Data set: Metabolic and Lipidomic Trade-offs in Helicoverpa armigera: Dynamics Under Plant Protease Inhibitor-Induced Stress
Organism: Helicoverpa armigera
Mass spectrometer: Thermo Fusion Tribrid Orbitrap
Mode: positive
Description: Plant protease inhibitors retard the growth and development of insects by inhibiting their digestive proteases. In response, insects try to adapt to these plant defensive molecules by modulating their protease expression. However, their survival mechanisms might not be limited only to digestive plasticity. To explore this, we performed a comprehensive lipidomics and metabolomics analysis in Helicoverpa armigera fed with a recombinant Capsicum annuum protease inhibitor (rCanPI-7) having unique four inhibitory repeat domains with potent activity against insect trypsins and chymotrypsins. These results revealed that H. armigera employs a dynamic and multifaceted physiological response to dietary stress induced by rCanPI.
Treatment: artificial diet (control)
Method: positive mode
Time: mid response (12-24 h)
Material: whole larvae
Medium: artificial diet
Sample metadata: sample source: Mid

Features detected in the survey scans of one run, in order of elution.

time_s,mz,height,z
688,587.465,6.3e5,-
688,822.540,6.0e5,-
688,577.519,4.9e5,-
688,550.519,4.3e5,-
688,620.525,3.1e5,-
688,497.457,3.1e5,-
688,755.606,2.8e5,-
688,573.490,2.3e5,-
688,333.300,1.7e5,-
690,748.527,1.1e6,1
690,802.597,9.7e5,1
690,711.541,8.3e5,-
690,640.624,5.8e5,1
690,746.612,5.6e5,-
690,769.584,5.4e5,-
690,579.518,5.1e5,-
690,796.527,2.7e5,-
690,535.472,2.3e5,-
690,881.596,2.3e5,-
690,1186.739,2.2e5,-
690,311.258,2.1e5,-
690,281.247,1.7e5,-
691,944.755,6.9e5,1
691,729.629,6.4e5,-
691,557.533,3.8e5,-
691,544.509,3.1e5,-
693,532.509,6.5e5,1
693,568.530,5.0e5,-
693,1177.009,4.5e5,1
693,719.571,2.6e5,-
693,446.120,2.5e5,-
695,745.517,5.5e5,-
695,674.536,5.4e5,-
695,572.489,5.0e5,-
695,604.538,4.6e5,-
695,410.436,4.3e5,-
695,745.598,3.8e5,-
695,564.526,3.5e5,-
695,592.502,3.0e5,-
695,789.522,2.4e5,-
695,411.439,2.1e5,-
695,552.499,1.6e5,-
696,578.514,1.0e6,-
696,603.535,6.0e5,-
696,591.499,4.6e5,-
696,612.557,3.4e5,-
696,261.221,2.5e5,-
696,555.515,2.1e5,-
696,482.405,1.0e5,-
698,714.543,6.5e5,1
698,613.481,6.2e5,1
698,634.501,4.1e5,-
698,792.550,3.0e5,-
698,590.551,2.9e5,-
700,788.619,1.0e6,1
700,532.440,9.4e5,1
700,768.592,7.4e5,1
700,583.470,6.1e5,1
700,788.517,5.5e5,-
700,567.535,4.7e5,-
700,595.530,4.0e5,-
700,661.551,3.8e5,1
700,573.525,3.7e5,-
700,748.565,3.6e5,-
700,754.611,3.0e5,-
700,518.457,2.9e5,-
700,557.454,2.7e5,-
700,1173.962,1.6e5,-
701,515.413,5.6e5,-
701,656.583,5.4e5,1
701,794.628,4.5e5,-
701,1199.978,3.5e5,-
701,771.594,3.4e5,-
701,662.573,2.8e5,-
701,613.517,1.9e5,-
703,511.472,5.3e5,1
705,768.575,9.3e5,-
705,691.576,6.8e5,1
705,946.770,5.1e5,1
705,798.543,2.8e5,-
705,528.499,2.6e5,-
707,622.540,9.1e5,1
707,783.070,5.2e5,-
707,850.555,4.5e5,1
707,319.284,2.3e5,-
707,836.617,2.2e5,-
707,586.517,1.6e5,-
708,740.559,7.5e5,1
708,552.535,6.9e5,1
708,1152.873,6.5e5,1
708,780.651,4.6e5,1
708,772.077,3.7e5,-
708,570.545,1.3e5,-
710,576.535,9.3e5,1
710,702.544,8.5e5,-
710,1187.750,5.0e5,-
710,706.496,4.9e5,-
710,766.844,2.4e5,-
712,764.597,9.4e5,-
712,742.496,5.1e5,1
712,663.412,3.8e5,-
712,736.543,2.5e5,-
714,663.488,8.7e5,-
714,795.597,2.4e5,-
715,607.392,7.3e5,-
715,202.078,6.5e5,-
715,756.582,5.9e5,-
715,660.578,5.6e5,-
715,781.088,5.6e5,2
715,452.482,5.5e5,-
715,794.606,5.0e5,-
715,786.511,4.0e5,-
715,1116.307,2.6e5,2
717,610.184,7.2e5,-
717,786.669,6.8e5,-
717,704.560,6.1e5,-
717,785.088,4.8e5,-
717,796.077,4.6e5,-
719,797.591,7.9e5,-
719,584.525,6.4e5,-
719,537.488,4.1e5,1
719,825.560,3.4e5,-
720,780.099,9.9e5,-
720,793.186,9.6e5,-
720,580.530,8.1e5,1
720,772.629,7.9e5,-
720,263.237,4.8e5,-
720,835.603,4.7e5,-
720,794.200,4.6e5,-
722,729.426,9.4e5,1
722,590.514,5.6e5,-
722,496.509,4.1e5,-
722,281.247,3.7e5,-
724,563.504,1.0e6,1
724,636.525,1.0e6,-
724,768.552,9.3e5,-
724,554.551,3.6e5,-
724,620.598,2.4e5,-
724,197.151,2.3e5,-
725,756.635,5.2e5,-
725,920.756,3.7e5,-
725,797.624,3.4e5,-
727,798.094,6.1e5,-
729,596.561,1.1e6,1
729,600.520,1.0e6,-
729,578.551,7.5e5,1
729,657.486,7.0e5,1
729,662.572,6.5e5,1
729,560.540,6.1e5,-
729,774.645,5.1e5,-
729,709.500,3.4e5,-
729,836.616,2.0e5,-
731,640.624,9.6e5,1
731,1181.039,5.8e5,-
731,668.655,2.5e5,-
732,763.633,9.4e5,1
732,831.642,3.3e5,-
732,617.503,2.8e5,-
732,549.488,2.5e5,-
734,877.574,9.2e5,-
734,926.744,8.3e5,1
734,780.633,7.3e5,1
734,809.085,7.2e5,-
734,438.467,4.9e5,1
734,755.604,4.9e5,-
734,464.143,4.4e5,-
734,598.541,4.1e5,-
734,785.087,3.1e5,-
734,780.592,3.0e5,-
734,710.503,2.6e5,-
734,751.573,2.1e5,-
734,630.543,1.9e5,-
734,802.581,1.8e5,-
734,778.615,1.7e5,-
736,838.632,6.9e5,1
736,794.567,5.5e5,-
736,758.597,5.0e5,-
736,870.662,3.0e5,1
736,764.556,2.1e5,-
736,798.541,1.3e5,-
738,749.586,6.7e5,1
738,824.557,5.6e5,-
738,305.269,1.6e5,-
738,716.523,1.2e5,-
738,589.520,9.7e4,-
740,797.614,8.1e5,1
740,830.638,6.1e5,-
740,795.572,4.7e5,2
740,626.536,3.9e5,-
740,756.553,3.2e5,1
740,922.771,2.3e5,1
740,804.551,2.2e5,-
740,283.263,2.2e5,-
740,554.514,1.8e5,-
740,603.496,1.4e5,-
740,864.572,1.4e5,-
740,866.542,1.2e5,-
741,565.519,1.0e6,1
741,834.598,8.3e5,-
741,779.604,7.9e5,1
